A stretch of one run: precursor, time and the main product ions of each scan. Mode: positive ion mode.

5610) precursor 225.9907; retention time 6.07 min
71.049 [100]
120.055 [100]
125.058 [100]

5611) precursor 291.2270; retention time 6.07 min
60.076 [4]
87.045 [17]
120.003 [9]
146.112 [100]
150.007 [13]
150.014 [9]
164.020 [4]
164.036 [9]

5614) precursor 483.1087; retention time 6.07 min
89.059 [100]
201.026 [50]
283.179 [50]
360.965 [50]
483.104 [100]

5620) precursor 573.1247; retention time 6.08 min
150.009 [21]
164.027 [40]
179.998 [21]
291.036 [21]
291.068 [40]
305.045 [21]
305.070 [60]
305.090 [21]
354.059 [21]
432.088 [100]
432.111 [100]
446.116 [60]
454.087 [21]
454.255 [21]
468.103 [21]

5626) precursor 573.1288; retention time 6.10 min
164.030 [52]
210.023 [17]
291.048 [35]
291.067 [35]
305.055 [35]
305.062 [52]
305.074 [17]
329.008 [17]
432.079 [100]
432.131 [17]
446.106 [70]
446.127 [35]
446.139 [17]
454.066 [17]
573.125 [17]

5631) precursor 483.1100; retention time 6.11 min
70.063 [50]
164.027 [100]

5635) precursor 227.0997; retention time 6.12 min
56.050 [26]
62.976 [26]
69.075 [50]
83.063 [50]
83.091 [26]
84.076 [26]
84.087 [50]
93.042 [26]
110.076 [100]
124.082 [26]
168.079 [26]
221.843 [26]
222.078 [26]
222.750 [26]
222.759 [26]
222.956 [26]
223.147 [26]
224.758 [26]
224.969 [50]
225.203 [26]

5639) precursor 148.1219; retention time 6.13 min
43.021 [100]
45.024 [33]
45.036 [67]
46.036 [33]
47.038 [67]
57.049 [33]
60.044 [33]
60.073 [33]
60.083 [33]
74.006 [100]
84.048 [67]
85.048 [67]
85.055 [33]
88.044 [33]
89.056 [67]

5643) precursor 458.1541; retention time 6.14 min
129.094 [20]
133.082 [20]
255.089 [20]
339.021 [40]
339.062 [40]
458.153 [100]

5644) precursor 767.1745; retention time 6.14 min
323.068 [50]
767.165 [100]

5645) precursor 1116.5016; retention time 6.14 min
1086.529 [9]
1116.498 [100]

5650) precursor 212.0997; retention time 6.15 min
45.036 [33]
83.056 [33]
95.057 [33]
96.066 [33]
124.089 [33]
167.082 [100]

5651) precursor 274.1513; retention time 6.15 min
70.062 [67]
72.041 [33]
72.073 [33]
84.044 [33]
95.049 [33]
97.024 [67]
99.085 [33]
100.044 [67]
110.060 [33]
112.088 [67]
113.984 [67]
114.052 [33]
115.084 [33]
116.067 [100]
116.079 [33]
121.027 [67]
129.072 [33]
130.047 [100]
130.095 [33]
158.087 [67]
175.127 [100]
192.073 [67]

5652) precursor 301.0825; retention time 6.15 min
40.958 [20]
70.062 [40]
132.076 [20]
132.084 [20]
152.019 [40]
152.036 [100]
152.086 [20]
170.027 [20]
172.030 [40]
172.034 [40]
194.059 [20]
255.159 [20]
256.055 [40]
256.082 [20]
265.064 [40]
283.065 [60]

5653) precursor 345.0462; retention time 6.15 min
70.060 [50]
70.068 [100]
72.079 [50]
112.084 [50]
114.049 [50]
115.088 [50]
175.120 [50]
194.023 [50]
197.097 [50]
213.093 [50]
215.108 [50]
239.025 [50]
243.993 [50]
327.020 [50]
327.040 [100]

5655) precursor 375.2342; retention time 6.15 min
60.052 [33]
70.063 [67]
112.083 [33]
129.096 [33]
158.074 [33]
158.089 [100]
175.116 [67]
210.033 [33]
211.960 [33]
215.120 [67]
248.042 [33]
256.185 [67]
262.153 [100]
284.126 [33]
313.230 [33]
358.188 [33]

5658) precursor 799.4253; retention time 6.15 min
354.186 [3]
356.185 [3]
425.262 [5]
453.237 [5]
524.266 [5]
595.341 [3]
623.346 [13]
623.388 [8]
710.342 [3]
710.391 [8]
781.452 [3]
799.416 [100]

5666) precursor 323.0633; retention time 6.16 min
62.977 [11]
115.005 [11]
136.082 [11]
153.112 [11]
159.000 [11]
173.032 [11]
174.008 [44]
174.988 [11]
194.023 [100]
262.037 [11]
278.026 [11]
278.050 [33]
278.061 [11]
287.037 [33]
287.051 [22]

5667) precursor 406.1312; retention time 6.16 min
126.058 [11]
168.971 [5]
185.047 [11]
190.035 [5]
203.052 [22]
208.060 [11]
226.066 [36]
226.089 [11]
244.083 [57]
245.054 [5]
286.069 [5]
305.092 [46]
328.073 [5]
328.098 [5]
346.116 [11]
347.076 [5]
388.125 [100]

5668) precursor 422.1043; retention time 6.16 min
104.103 [4]
191.050 [4]
221.017 [9]
222.017 [9]
280.087 [4]
281.092 [13]
294.151 [4]
317.064 [9]
321.055 [4]
351.169 [9]
404.094 [9]
406.139 [9]
422.106 [100]

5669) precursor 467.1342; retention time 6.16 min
104.103 [5]
155.022 [1]
203.042 [1]
203.052 [2]
203.060 [1]
221.015 [11]
280.094 [21]
287.061 [4]
287.075 [4]
317.082 [1]
335.079 [1]
335.105 [4]
449.097 [1]
449.115 [4]
449.142 [1]
467.139 [100]

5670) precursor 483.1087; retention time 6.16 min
70.062 [4]
104.101 [15]
221.005 [4]
236.983 [11]
280.083 [15]
284.178 [4]
296.046 [11]
296.063 [19]
467.109 [4]
467.148 [7]
483.106 [100]

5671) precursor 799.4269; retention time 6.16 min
283.143 [1]
354.167 [2]
354.186 [1]
425.265 [1]
453.207 [1]
453.225 [1]
453.246 [5]
453.264 [2]
483.122 [1]
506.273 [1]
524.250 [2]
524.273 [5]
524.305 [2]
595.372 [1]
623.342 [11]
623.399 [2]
692.390 [1]
710.369 [2]
710.387 [4]
781.405 [2]
796.927 [2]
799.428 [100]

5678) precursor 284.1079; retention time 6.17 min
60.081 [10]
71.074 [10]
86.100 [88]
98.986 [10]
101.040 [21]
101.051 [5]
104.104 [100]
109.064 [10]
112.109 [5]
120.011 [5]
125.000 [41]
127.033 [5]
130.126 [5]
150.991 [5]
166.051 [16]
166.065 [32]
167.055 [5]
184.068 [21]
207.018 [10]
207.040 [5]
266.081 [10]
284.109 [10]

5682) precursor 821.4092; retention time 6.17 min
104.110 [4]
280.085 [4]
296.054 [4]
296.073 [4]
818.838 [2]
821.402 [100]

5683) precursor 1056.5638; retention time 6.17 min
104.101 [25]
258.105 [100]
280.087 [25]
296.083 [25]
710.350 [25]
710.425 [25]
781.406 [50]
799.397 [50]
799.440 [25]
799.460 [25]
821.390 [50]
821.446 [75]
862.454 [50]
862.479 [25]
862.508 [25]
880.474 [75]
880.491 [25]
949.500 [25]
967.485 [50]
967.524 [50]
1038.610 [50]
1053.230 [25]

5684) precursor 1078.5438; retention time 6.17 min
104.103 [1]
104.113 [1]
280.087 [1]
821.354 [1]
821.414 [4]
821.434 [1]
1056.484 [1]
1056.539 [1]
1056.580 [1]
1056.617 [1]
1056.649 [1]
1075.133 [1]
1078.554 [100]

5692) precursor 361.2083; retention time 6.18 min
60.080 [4]
104.106 [100]

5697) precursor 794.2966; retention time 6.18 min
104.101 [4]
280.092 [11]
361.207 [2]
537.193 [84]
794.299 [100]

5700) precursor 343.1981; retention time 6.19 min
71.070 [10]
86.097 [100]

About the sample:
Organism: Homo sapiens
MS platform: ABI Sciex 6600 TripleTOF
Run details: genotype: wild type; material: Cultured cells; strain: PLC/PRF/5 (PLC) hepatocellular carcinoma cell line; chromatography: HILIC; ACQUITY UPLC BEH Amide (100 x 2.1mm,1.7um)
Data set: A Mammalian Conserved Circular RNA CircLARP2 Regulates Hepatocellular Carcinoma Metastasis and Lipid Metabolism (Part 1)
